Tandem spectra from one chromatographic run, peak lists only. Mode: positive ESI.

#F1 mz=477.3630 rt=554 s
462.418 (966), 463.420 (319), 474.414 (87), 475.316 (57), 475.422 (122), 477.363 (999)

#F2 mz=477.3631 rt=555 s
306.141 (58), 361.195 (46), 362.205 (144), 363.206 (62), 462.419 (990), 463.421 (257), 474.421 (94), 475.307 (57), 475.413 (121), 477.364 (999)

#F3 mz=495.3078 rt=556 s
90.977 (31), 158.966 (36), 226.956 (36), 382.842 (12), 400.854 (8), 474.420 (18), 475.425 (8), 492.373 (16), 492.428 (16), 492.564 (14), 493.345 (21), 493.459 (26), 493.672 (19), 495.308 (999)

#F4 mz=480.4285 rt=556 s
462.418 (999), 463.420 (490), 464.421 (41), 477.362 (297), 478.367 (184), 480.430 (747)

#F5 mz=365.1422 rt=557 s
90.978 (246), 105.036 (31), 158.964 (90), 184.894 (46), 226.955 (39), 243.101 (52), 363.380 (99), 365.142 (999)

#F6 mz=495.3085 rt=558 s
90.978 (23), 158.967 (51), 226.955 (33), 270.316 (9), 382.838 (10), 474.420 (13), 475.416 (9), 476.424 (9), 492.392 (16), 492.423 (12), 492.552 (8), 493.331 (13), 493.458 (22), 495.308 (999)

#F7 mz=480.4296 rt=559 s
462.418 (999), 463.420 (401), 464.420 (54), 477.361 (55), 478.368 (55), 480.428 (648)

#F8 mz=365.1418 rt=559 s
90.978 (455), 158.966 (209), 226.956 (78), 243.103 (80), 363.378 (141), 365.141 (999)

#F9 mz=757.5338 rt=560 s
99.081 (5), 117.092 (9), 175.137 (7), 389.258 (7), 390.265 (6), 445.242 (6), 447.296 (10), 505.345 (8), 563.391 (10), 621.432 (6), 679.466 (6), 691.499 (5), 727.515 (6), 728.508 (7), 729.018 (5), 737.507 (5), 754.003 (14), 754.525 (42), 755.016 (5), 755.530 (26), 755.567 (24), 757.533 (999)

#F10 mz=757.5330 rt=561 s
117.092 (10), 157.106 (6), 175.134 (5), 186.127 (7), 389.253 (5), 447.299 (9), 505.342 (10), 621.435 (7), 679.470 (7), 754.006 (7), 754.515 (15), 755.532 (10), 755.580 (9), 757.532 (999)

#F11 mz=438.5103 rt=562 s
214.258 (14), 436.302 (15), 436.337 (20), 436.400 (340), 438.510 (999)

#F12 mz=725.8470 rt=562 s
99.083 (14), 380.255 (18), 389.253 (16), 409.274 (14), 438.294 (22), 447.305 (17), 467.317 (15), 467.815 (15), 496.341 (26), 521.285 (14), 525.352 (22), 563.385 (15), 593.272 (19), 593.344 (15), 611.276 (15), 621.334 (33), 621.422 (22), 667.343 (67), 668.348 (15), 722.486 (44), 722.596 (14), 722.814 (24), 723.152 (20), 723.406 (327), 723.497 (47), 725.845 (999)

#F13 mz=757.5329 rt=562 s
117.093 (6), 389.259 (7), 447.300 (8), 505.344 (8), 563.384 (7), 621.427 (5), 679.471 (5), 737.513 (5), 754.507 (6), 755.575 (6), 757.533 (999)

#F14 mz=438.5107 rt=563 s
436.401 (384), 438.511 (999)

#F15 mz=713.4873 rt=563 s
87.046 (12), 117.091 (27), 158.081 (14), 175.135 (19), 186.128 (12), 262.257 (50), 339.275 (28), 380.247 (12), 409.277 (13), 409.777 (11), 413.294 (17), 414.307 (69), 415.311 (16), 438.291 (14), 447.298 (15), 467.317 (20), 505.345 (18), 534.488 (12), 563.386 (12), 643.434 (13), 690.486 (42), 690.984 (23), 709.970 (27), 710.482 (47), 710.537 (19), 711.123 (14), 711.544 (82), 713.487 (999)

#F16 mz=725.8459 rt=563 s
215.148 (14), 320.868 (14), 331.213 (14), 337.105 (15), 389.254 (15), 409.273 (35), 447.304 (21), 467.311 (17), 496.337 (13), 525.353 (14), 563.386 (14), 568.509 (13), 593.281 (12), 593.338 (19), 611.271 (12), 621.422 (19), 667.337 (41), 668.340 (18), 679.473 (25), 722.482 (29), 722.825 (17), 722.968 (15), 723.153 (17), 723.405 (220), 723.507 (47), 725.844 (999)

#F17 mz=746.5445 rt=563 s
99.080 (249), 117.093 (514), 157.104 (301), 175.134 (526), 186.128 (237), 233.179 (360), 313.205 (219), 331.214 (207), 389.258 (828), 447.299 (999), 448.304 (195), 505.342 (514), 506.346 (221), 563.388 (517), 564.390 (169), 621.431 (468), 622.428 (199), 679.467 (445), 713.491 (171), 713.983 (254), 725.506 (358), 725.845 (538), 726.178 (243), 726.522 (179), 737.513 (625), 738.517 (186), 743.518 (260), 744.514 (274)

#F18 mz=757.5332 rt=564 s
117.092 (6), 175.136 (5), 389.258 (9), 447.299 (7), 505.342 (8), 621.428 (6), 679.469 (5), 757.533 (999)

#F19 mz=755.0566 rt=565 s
99.080 (248), 117.093 (897), 157.106 (450), 157.123 (340), 175.136 (519), 186.127 (553), 215.148 (357), 233.179 (325), 313.201 (327), 331.214 (264), 371.250 (216), 389.257 (996), 390.263 (206), 447.298 (872), 448.306 (316), 457.321 (200), 505.343 (999), 563.385 (897), 564.387 (362), 621.426 (691), 622.431 (220), 679.471 (762), 737.518 (406), 738.518 (266), 751.518 (463), 752.529 (307), 753.496 (859), 753.548 (517)

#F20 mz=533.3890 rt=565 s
90.975 (12), 128.108 (30), 156.140 (67), 158.966 (18), 512.685 (15), 514.418 (12), 530.390 (18), 531.306 (11), 531.395 (284), 533.392 (999)

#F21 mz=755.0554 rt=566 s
115.076 (219), 117.092 (886), 157.106 (403), 175.135 (680), 186.128 (462), 233.178 (329), 313.203 (267), 331.212 (229), 371.246 (207), 389.256 (774), 390.259 (176), 447.299 (999), 448.307 (218), 457.321 (204), 505.343 (871), 506.343 (228), 563.385 (787), 564.387 (240), 621.429 (635), 622.431 (238), 679.471 (592), 680.475 (231), 737.518 (354), 751.519 (419), 752.509 (268), 753.502 (486)

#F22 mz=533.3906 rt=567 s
128.108 (36), 156.141 (37), 158.966 (8), 226.953 (8), 249.108 (7), 530.388 (8), 530.436 (13), 531.394 (163), 533.390 (999)

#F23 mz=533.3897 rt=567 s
128.109 (24), 129.110 (6), 156.140 (47), 158.968 (7), 174.152 (11), 249.118 (11), 250.119 (7), 337.106 (6), 512.679 (6), 514.415 (8), 530.415 (6), 531.314 (7), 531.395 (138), 533.389 (999)

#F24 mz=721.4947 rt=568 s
117.094 (42), 211.100 (52), 371.242 (32), 380.250 (62), 389.256 (60), 409.274 (62), 437.221 (50), 438.296 (93), 438.794 (29), 447.300 (48), 467.316 (95), 467.820 (67), 496.340 (78), 496.841 (59), 505.340 (34), 525.358 (63), 525.862 (49), 533.388 (87), 534.393 (60), 583.397 (30), 621.426 (34), 679.472 (35), 717.820 (33), 718.134 (31), 718.497 (76), 718.584 (39), 719.508 (174), 721.500 (999)

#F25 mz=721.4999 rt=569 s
157.125 (39), 186.127 (33), 211.097 (39), 226.954 (32), 351.233 (35), 380.257 (52), 380.755 (31), 409.275 (119), 409.774 (37), 437.222 (63), 438.297 (98), 438.794 (44), 447.299 (73), 467.317 (58), 496.340 (96), 496.844 (54), 505.342 (30), 525.363 (60), 533.388 (99), 534.397 (33), 554.374 (32), 612.426 (32), 717.809 (33), 718.153 (49), 718.493 (69), 718.560 (41), 719.512 (123), 721.499 (999)

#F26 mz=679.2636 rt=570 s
337.110 (582), 338.113 (111), 365.142 (999), 366.145 (223), 676.496 (50), 677.474 (238)

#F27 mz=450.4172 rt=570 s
158.966 (37), 177.054 (39), 447.298 (75), 448.302 (39), 448.396 (123), 450.416 (999)

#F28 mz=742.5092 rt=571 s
115.074 (12), 117.095 (15), 226.952 (14), 255.160 (10), 337.110 (20), 389.262 (22), 399.217 (18), 447.299 (26), 505.339 (17), 506.339 (10), 543.412 (13), 563.384 (24), 679.470 (20), 719.510 (27), 720.019 (13), 721.008 (10), 725.509 (30), 725.841 (24), 737.503 (12), 738.505 (14), 738.811 (15), 739.000 (12), 739.138 (13), 739.579 (94), 739.811 (14), 740.014 (11), 740.578 (56), 742.511 (999)

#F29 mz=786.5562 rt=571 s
117.093 (14), 175.133 (12), 226.953 (5), 313.207 (7), 389.262 (7), 445.250 (5), 447.298 (12), 505.339 (8), 563.372 (11), 588.546 (7), 621.435 (8), 679.470 (7), 717.519 (34), 718.508 (6), 756.524 (8), 757.026 (8), 757.534 (50), 758.034 (30), 758.533 (6), 782.569 (6), 783.563 (23), 783.606 (49), 783.894 (10), 784.226 (6), 784.528 (9), 784.607 (22), 786.553 (999)

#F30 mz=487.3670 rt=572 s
158.967 (75), 216.926 (44), 217.085 (30), 226.954 (43), 240.919 (56), 301.215 (28), 319.149 (30), 375.210 (87), 485.348 (108), 487.369 (999)

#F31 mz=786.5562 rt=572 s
117.092 (6), 175.135 (6), 186.127 (8), 226.956 (6), 389.257 (6), 447.301 (10), 505.342 (7), 563.392 (7), 621.433 (5), 679.469 (7), 717.513 (10), 757.529 (15), 758.037 (9), 783.487 (6), 783.604 (20), 783.892 (6), 784.565 (9), 784.608 (12), 786.555 (999)

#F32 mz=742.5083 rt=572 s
115.075 (8), 117.093 (14), 226.956 (14), 337.113 (14), 389.256 (9), 399.223 (7), 505.344 (10), 561.370 (10), 563.385 (11), 705.926 (7), 718.152 (14), 719.515 (21), 720.010 (21), 720.516 (15), 725.510 (25), 725.856 (9), 726.184 (7), 726.990 (8), 737.515 (9), 738.486 (9), 738.554 (8), 739.533 (52), 739.575 (78), 739.999 (9), 740.474 (10), 740.583 (40), 742.509 (999)

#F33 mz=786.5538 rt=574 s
117.093 (8), 175.136 (6), 186.127 (6), 389.257 (9), 447.300 (12), 505.343 (8), 563.382 (9), 621.429 (7), 679.476 (7), 717.517 (16), 783.607 (9), 784.604 (5), 786.554 (999)

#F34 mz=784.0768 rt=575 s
117.092 (532), 157.107 (488), 175.135 (559), 186.127 (555), 215.149 (327), 233.177 (436), 313.203 (378), 331.214 (340), 337.111 (277), 389.257 (759), 447.298 (999), 448.301 (255), 505.344 (823), 563.384 (710), 564.386 (251), 621.429 (823), 622.428 (327), 679.473 (915), 680.476 (397), 717.515 (760), 718.520 (369), 737.513 (417), 738.525 (271), 780.507 (737), 780.852 (690), 781.193 (422), 781.528 (495), 781.593 (557)

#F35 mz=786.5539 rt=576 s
117.092 (5), 389.258 (8), 447.299 (10), 505.342 (7), 563.385 (7), 621.430 (7), 679.474 (6), 786.555 (999)

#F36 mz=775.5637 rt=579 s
115.076 (272), 117.093 (982), 157.106 (415), 157.123 (270), 175.136 (697), 186.126 (389), 233.179 (348), 313.202 (378), 331.214 (399), 371.246 (220), 389.255 (999), 447.300 (972), 448.304 (215), 505.344 (911), 506.343 (264), 563.385 (922), 564.387 (211), 621.428 (879), 622.434 (216), 679.469 (579), 680.478 (219), 737.517 (538), 738.511 (217), 772.030 (782), 772.536 (792), 773.031 (412), 773.160 (195), 773.529 (230)

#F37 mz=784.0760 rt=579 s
99.081 (161), 115.076 (159), 117.092 (543), 157.106 (374), 175.135 (410), 186.127 (424), 215.149 (154), 233.178 (183), 244.169 (156), 331.213 (188), 371.245 (152), 389.257 (558), 447.300 (999), 448.304 (226), 505.343 (825), 506.347 (195), 561.367 (182), 563.386 (639), 564.389 (205), 621.429 (646), 622.436 (255), 679.467 (539), 680.472 (200), 737.512 (352), 738.511 (225), 780.859 (223), 781.190 (256), 781.539 (244)

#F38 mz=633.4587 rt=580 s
90.975 (23), 158.966 (78), 211.097 (235), 212.101 (17), 226.955 (326), 252.882 (17), 281.249 (72), 283.267 (83), 307.268 (48), 309.285 (73), 362.926 (17), 445.350 (66), 446.360 (20), 463.358 (29), 583.375 (17), 630.426 (45), 630.491 (45), 630.949 (17), 631.451 (58), 631.926 (22), 633.458 (999)

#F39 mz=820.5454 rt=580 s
786.554 (999), 787.055 (923), 787.557 (492), 788.059 (194), 788.557 (49)

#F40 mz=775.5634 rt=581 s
99.081 (80), 115.077 (67), 117.092 (178), 157.105 (88), 157.124 (95), 175.135 (197), 186.126 (87), 226.952 (63), 233.178 (69), 313.202 (101), 331.213 (105), 389.258 (269), 447.299 (319), 448.302 (78), 505.341 (218), 506.348 (84), 563.381 (184), 564.391 (77), 621.426 (179), 679.469 (139), 680.476 (59), 737.514 (114), 738.519 (73), 771.529 (182), 772.031 (999), 772.533 (615), 773.035 (314), 773.541 (144)

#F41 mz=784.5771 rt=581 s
115.076 (306), 117.093 (536), 157.106 (284), 157.122 (229), 175.136 (363), 186.127 (236), 233.179 (293), 313.203 (193), 331.213 (278), 371.247 (170), 389.256 (624), 390.263 (171), 447.300 (999), 505.340 (820), 506.337 (176), 563.386 (701), 621.426 (694), 622.431 (227), 679.468 (522), 680.476 (197), 737.515 (459), 738.522 (205), 781.199 (257), 781.537 (326), 782.578 (387)

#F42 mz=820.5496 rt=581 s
785.541 (48), 786.554 (999), 787.055 (883), 787.557 (502), 788.057 (153), 788.552 (45), 816.578 (91), 817.077 (88), 817.584 (64)

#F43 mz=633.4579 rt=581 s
90.979 (60), 158.966 (185), 211.097 (276), 212.100 (40), 226.955 (511), 233.081 (24), 281.250 (101), 282.249 (24), 283.267 (100), 307.270 (90), 308.272 (39), 309.285 (77), 362.932 (32), 438.294 (24), 445.353 (61), 467.314 (24), 630.442 (57), 630.509 (84), 631.446 (134), 633.457 (999)

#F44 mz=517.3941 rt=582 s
158.964 (55), 233.119 (999), 234.120 (117), 235.132 (127), 251.130 (60), 515.383 (40), 517.391 (386)

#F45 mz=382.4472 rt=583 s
382.448 (999)

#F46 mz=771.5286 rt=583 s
115.076 (23), 117.094 (23), 157.102 (13), 175.136 (14), 226.956 (100), 313.204 (16), 362.928 (31), 371.248 (12), 389.257 (21), 430.918 (18), 447.297 (25), 505.341 (40), 506.354 (13), 563.378 (19), 621.429 (23), 679.466 (21), 725.509 (22), 725.843 (24), 737.520 (34), 748.528 (30), 751.836 (14), 768.518 (24), 769.015 (12), 769.193 (16), 769.449 (52), 769.539 (33), 769.946 (58), 771.529 (999)

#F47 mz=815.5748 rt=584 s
117.093 (8), 157.123 (7), 175.135 (11), 233.181 (6), 355.033 (6), 389.259 (10), 447.299 (8), 505.339 (9), 563.384 (10), 634.577 (6), 679.479 (8), 785.548 (6), 786.049 (6), 786.553 (68), 787.058 (43), 787.565 (7), 795.555 (6), 812.553 (6), 812.640 (6), 813.466 (11), 813.596 (15), 813.973 (9), 815.576 (999)

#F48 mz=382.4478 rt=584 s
85.100 (45), 130.162 (74), 382.447 (999)

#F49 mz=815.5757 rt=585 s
117.093 (8), 175.135 (6), 389.257 (9), 447.300 (9), 505.343 (9), 563.390 (6), 621.426 (8), 679.472 (6), 737.509 (6), 786.557 (8), 815.577 (999)

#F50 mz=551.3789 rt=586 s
142.940 (17), 265.142 (29), 337.107 (17), 447.295 (16), 532.458 (15), 534.485 (17), 548.367 (15), 548.411 (48), 548.440 (53), 549.340 (29), 549.427 (63), 551.380 (999)

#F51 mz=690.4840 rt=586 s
135.119 (21), 157.125 (20), 158.968 (22), 175.152 (40), 215.187 (27), 216.925 (30), 226.956 (109), 267.127 (39), 339.276 (46), 414.312 (80), 415.311 (34), 552.544 (78), 553.553 (49), 621.401 (24), 623.414 (39), 625.429 (68), 626.420 (22), 659.375 (23), 669.465 (23), 673.494 (37), 686.959 (20), 687.528 (77), 688.131 (28), 688.461 (44), 688.497 (45), 688.555 (51), 688.797 (27), 690.486 (999)

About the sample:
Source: Homo sapiens
Acquired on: impact
Preparation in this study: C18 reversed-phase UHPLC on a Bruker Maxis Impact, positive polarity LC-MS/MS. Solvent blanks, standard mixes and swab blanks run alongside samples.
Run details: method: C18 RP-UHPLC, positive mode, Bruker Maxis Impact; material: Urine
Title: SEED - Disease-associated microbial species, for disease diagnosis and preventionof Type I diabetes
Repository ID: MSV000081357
